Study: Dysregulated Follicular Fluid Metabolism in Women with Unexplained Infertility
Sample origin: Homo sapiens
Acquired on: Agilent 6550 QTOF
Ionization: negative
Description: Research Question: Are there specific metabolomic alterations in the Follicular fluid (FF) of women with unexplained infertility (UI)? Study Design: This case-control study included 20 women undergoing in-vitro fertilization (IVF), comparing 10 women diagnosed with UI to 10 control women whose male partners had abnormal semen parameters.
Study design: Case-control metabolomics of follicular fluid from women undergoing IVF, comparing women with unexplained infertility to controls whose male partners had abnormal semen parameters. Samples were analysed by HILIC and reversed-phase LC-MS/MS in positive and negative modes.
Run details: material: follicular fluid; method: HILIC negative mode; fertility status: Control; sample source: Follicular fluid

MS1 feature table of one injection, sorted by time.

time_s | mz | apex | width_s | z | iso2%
1320 | 275.1633 | 2.3e3 | 63 | - | -
1320 | 281.1372 | 1.8e3 | 36 | - | -
1324 | 126.9019 | 2.8e5 | 16 | - | -
1326 | 397.1523 | 1.0e4 | 23 | 1 | 36
1326 | 341.1930 | 8.4e3 | 23 | 1 | -
1326 | 663.4224 | 2.6e3 | 19 | 1 | -
1326 | 196.8384 | 2.2e3 | 13 | - | -
1326 | 307.1524 | 2.1e3 | 20 | - | -
1326 | 691.4545 | 2.1e3 | 16 | 1 | -
1329 | 604.4536 | 3.7e4 | 26 | 1 | 10
1329 | 210.9893 | 2.0e3 | 56 | - | -
1329 | 413.1262 | 1.8e3 | 66 | - | -
1330 | 618.4684 | 1.3e4 | 25 | 1 | 15
1330 | 384.1388 | 2.3e3 | 24 | - | -
1330 | 212.0014 | 1.8e3 | 16 | - | -
1335 | 146.9842 | 2.0e3 | 26 | - | -
1338 | 213.9598 | 1.8e3 | 15 | - | -
1348 | 110.9728 | 7.3e3 | 24 | - | -
1362 | 199.0027 | 4.7e3 | 32 | - | -
